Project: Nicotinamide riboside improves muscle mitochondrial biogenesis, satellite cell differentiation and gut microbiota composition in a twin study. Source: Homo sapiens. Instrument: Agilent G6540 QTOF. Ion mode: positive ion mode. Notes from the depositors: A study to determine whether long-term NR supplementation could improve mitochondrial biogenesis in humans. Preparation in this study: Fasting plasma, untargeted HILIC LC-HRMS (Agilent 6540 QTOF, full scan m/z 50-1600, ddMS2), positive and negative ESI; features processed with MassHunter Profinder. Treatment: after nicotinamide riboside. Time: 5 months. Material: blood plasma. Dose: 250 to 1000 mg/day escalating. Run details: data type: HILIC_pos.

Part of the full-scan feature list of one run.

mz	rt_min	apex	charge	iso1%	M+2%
178.123	0.10	4.8e2	-	-	-
256.227	0.10	4.0e2	-	-	-
528.435	0.11	6.2e2	-	-	-
372.349	0.11	5.0e2	-	-	-
256.262	0.11	4.3e2	-	-	-
392.343	0.11	3.8e2	-	-	-
309.297	0.14	8.0e2	-	-	-
294.256	0.14	4.1e2	-	-	-
202.180	0.15	5.2e2	-	-	-
318.318	0.15	4.1e2	-	-	-
209.164	0.16	6.8e2	-	-	-
152.118	0.16	4.0e2	-	-	-
127.085	0.16	3.9e2	-	-	-
351.330	0.17	1.1e3	-	-	-
272.258	0.17	3.8e2	-	-	-
391.282	0.18	7.5e2	-	-	-
410.349	0.18	7.4e2	-	-	-
223.988	0.18	5.4e2	-	-	-
319.287	0.18	5.1e2	-	-	-
369.350	0.18	4.8e2	-	-	-
294.211	0.18	3.9e2	-	-	-
235.131	0.18	3.9e2	-	-	-
157.170	0.19	5.7e2	-	-	-
365.340	0.19	5.6e2	-	-	-
211.143	0.19	5.4e2	-	-	-
267.227	0.19	3.8e2	-	-	-
126.110	0.20	6.0e2	-	-	-
112.039	0.20	5.2e2	-	-	-
629.500	0.20	4.6e2	-	-	-
340.262	0.20	3.9e2	-	-	-
206.189	0.21	5.8e2	-	-	-
394.315	0.21	4.3e2	-	-	-
213.146	0.22	9.3e2	-	-	-
224.130	0.22	5.5e2	-	-	-
243.135	0.23	8.0e2	-	-	-
224.174	0.23	6.0e2	-	-	-
484.404	0.23	5.8e2	-	-	-
142.122	0.23	5.0e2	-	-	-
275.096	0.24	4.0e2	-	-	-
226.180	0.25	1.2e3	-	-	-
344.229	0.25	5.9e2	-	-	-
256.266	0.25	4.1e2	-	-	-
164.128	0.25	3.8e2	-	-	-
206.190	0.26	6.0e2	-	-	-
111.055	0.26	5.3e2	-	-	-
260.160	0.26	4.7e2	-	-	-
356.077	0.26	4.4e2	-	-	-
127.073	0.26	4.3e2	-	-	-
195.148	0.27	9.0e2	-	-	-
391.287	0.27	9.0e2	-	-	-
290.285	0.27	6.7e2	-	-	-
365.344	0.27	6.6e2	-	-	-
210.161	0.27	6.1e2	-	-	-
252.207	0.27	4.8e2	-	-	-
227.211	0.27	4.8e2	-	-	-
150.077	0.27	4.4e2	-	-	-
62.929	0.27	4.3e2	-	-	-
209.161	0.28	6.8e2	-	-	-
300.202	0.28	6.4e2	-	-	-
354.333	0.28	5.1e2	-	-	-
218.079	0.28	5.0e2	-	-	-
288.230	0.28	4.7e2	-	-	-
251.157	0.29	4.4e2	-	-	-
421.356	0.29	4.1e2	-	-	-
398.374	0.29	4.1e2	-	-	-
185.126	0.29	3.9e2	-	-	-
306.276	0.29	3.8e2	-	-	-
396.357	0.30	5.3e2	-	-	-
169.132	0.30	4.4e2	-	-	-
169.087	0.31	6.2e2	-	-	-
440.381	0.31	6.2e2	-	-	-
256.262	0.31	5.5e2	-	-	-
167.118	0.33	7.3e2	-	-	-
298.248	0.33	4.9e2	-	-	-
121.089	0.33	4.0e2	-	-	-
226.178	0.34	1.1e3	-	-	-
426.366	0.34	4.5e2	-	-	-
208.134	0.34	4.3e2	-	-	-
732.545	0.34	4.1e2	-	-	-
193.144	0.35	1.1e3	-	-	-
213.196	0.35	8.3e2	-	-	-
152.119	0.35	7.1e2	-	-	-
170.129	0.35	4.8e2	-	-	-
89.060	0.35	4.4e2	-	-	-
462.322	0.35	4.3e2	-	-	-
200.164	0.36	6.3e2	-	-	-
147.092	0.36	4.5e2	-	-	-
396.331	0.36	4.4e2	-	-	-
167.153	0.36	4.3e2	-	-	-
266.221	0.37	1.3e3	-	-	-
391.282	0.37	9.1e2	-	-	-
224.129	0.37	5.3e2	-	-	-
141.102	0.37	5.3e2	-	-	-
185.166	0.37	5.2e2	-	-	-
746.558	0.37	4.5e2	-	-	-
234.093	0.37	4.5e2	-	-	-
235.131	0.37	4.2e2	-	-	-
227.174	0.38	2.0e3	-	-	-
337.143	0.38	8.2e2	-	-	-
214.181	0.38	7.5e2	-	-	-
528.422	0.38	4.1e2	-	-	-
366.314	0.38	4.1e2	-	-	-
133.104	0.38	3.9e2	-	-	-
675.674	0.39	4.7e2	-	-	-
528.438	0.39	4.2e2	-	-	-
501.397	0.43	2.4e3	-	-	-
577.335	0.43	1.6e3	-	-	-
520.410	0.44	2.2e3	-	-	-
618.341	0.45	2.4e3	-	-	-
630.327	0.45	2.3e3	-	-	-
491.291	0.45	1.7e3	-	-	-
718.401	0.46	2.3e3	-	-	-
547.520	0.46	2.3e3	-	-	-
451.243	0.46	2.1e3	-	-	-
607.255	0.46	2.1e3	-	-	-
564.316	0.46	1.9e3	-	-	-
589.449	0.46	1.8e3	-	-	-
409.373	0.46	1.4e3	-	-	-
301.217	0.46	1.3e3	-	-	-
639.531	0.47	2.3e3	-	-	-
239.163	0.47	2.2e3	-	-	-
446.252	0.47	1.8e3	-	-	-
497.424	0.47	1.8e3	-	-	-
541.453	0.47	1.7e3	-	-	-
465.359	0.47	1.6e3	-	-	-
408.226	0.47	1.6e3	-	-	-
443.352	0.47	1.1e3	-	-	-
333.300	0.47	1.0e3	-	-	-
255.160	0.48	2.2e3	-	-	-
319.227	0.48	2.2e3	-	-	-
331.131	0.48	1.9e3	-	-	-
293.211	0.48	1.7e3	-	-	-
541.448	0.48	1.2e3	-	-	-
764.408	0.49	2.3e3	-	-	-
639.327	0.49	2.0e3	-	-	-
311.222	0.49	1.9e3	-	-	-
644.495	0.49	1.9e3	-	-	-
437.372	0.49	1.8e3	-	-	-
59.049	0.49	1.3e3	-	-	-
213.147	0.49	1.0e3	-	-	-
339.185	0.50	2.0e3	-	-	-
680.345	0.50	1.5e3	-	-	-
139.120	0.50	1.5e3	-	-	-
750.398	0.50	1.1e3	-	-	-
638.338	0.51	1.9e3	-	-	-
566.286	0.51	1.8e3	-	-	-
226.159	0.51	1.7e3	-	-	-
810.411	0.51	1.5e3	-	-	-
336.203	0.51	1.4e3	-	-	-
506.261	0.51	1.2e3	-	-	-
322.285	0.51	8.3e2	-	-	-
251.149	0.52	2.3e3	-	-	-
710.358	0.52	1.8e3	-	-	-
575.315	0.52	1.8e3	-	-	-
940.473	0.52	1.6e3	-	-	-
181.133	0.52	1.1e3	-	-	-
383.330	0.52	1.1e3	-	-	-
923.012	0.52	9.9e2	-	-	-
513.418	0.52	9.8e2	-	-	-
796.396	0.53	2.3e3	1	56	-
884.446	0.53	2.0e3	-	-	-
882.435	0.53	1.8e3	-	-	-
530.284	0.53	1.7e3	1	46	-
1070.538	0.53	1.5e3	-	-	-
144.101	0.53	1.3e3	-	-	-
839.416	0.53	1.3e3	-	-	-
596.323	0.53	1.1e3	-	-	-
1068.525	0.53	1.1e3	-	-	-
824.403	0.53	9.4e2	-	-	-
841.426	0.53	7.3e2	-	-	-
954.469	0.53	6.9e2	-	-	-
475.218	0.54	2.2e3	-	-	-
970.486	0.54	1.6e3	1	67	-
754.387	0.54	1.6e3	-	-	-
148.112	0.54	1.5e3	-	-	-
768.395	0.54	1.5e3	-	-	-
896.450	0.54	1.5e3	1	53	-
1200.600	0.54	1.5e3	-	-	-
1012.498	0.54	1.3e3	1	71	-
510.257	0.54	1.2e3	-	-	-
428.336	0.54	1.2e3	-	-	-
152.070	0.54	1.2e3	-	-	-
1186.588	0.54	1.1e3	-	-	-
580.300	0.54	1.1e3	-	-	-
826.410	0.54	1.0e3	-	-	-
724.371	0.54	9.8e2	-	-	-
381.339	0.54	9.4e2	-	-	-
364.309	0.54	8.9e2	-	-	-
738.364	0.54	7.9e2	-	-	-
337.143	0.54	7.5e2	-	-	-
585.477	0.54	6.7e2	-	-	-
565.567	0.54	6.7e2	-	-	-
710.209	0.54	6.5e2	-	-	-
351.329	0.54	6.0e2	-	-	-
347.320	0.54	5.4e2	-	-	-
926.460	0.55	2.2e3	1	58	-
1028.527	0.55	1.9e3	1	59	-
178.087	0.55	1.9e3	-	-	-
1014.507	0.55	1.9e3	-	-	-
796.401	0.55	1.8e3	1	71	-
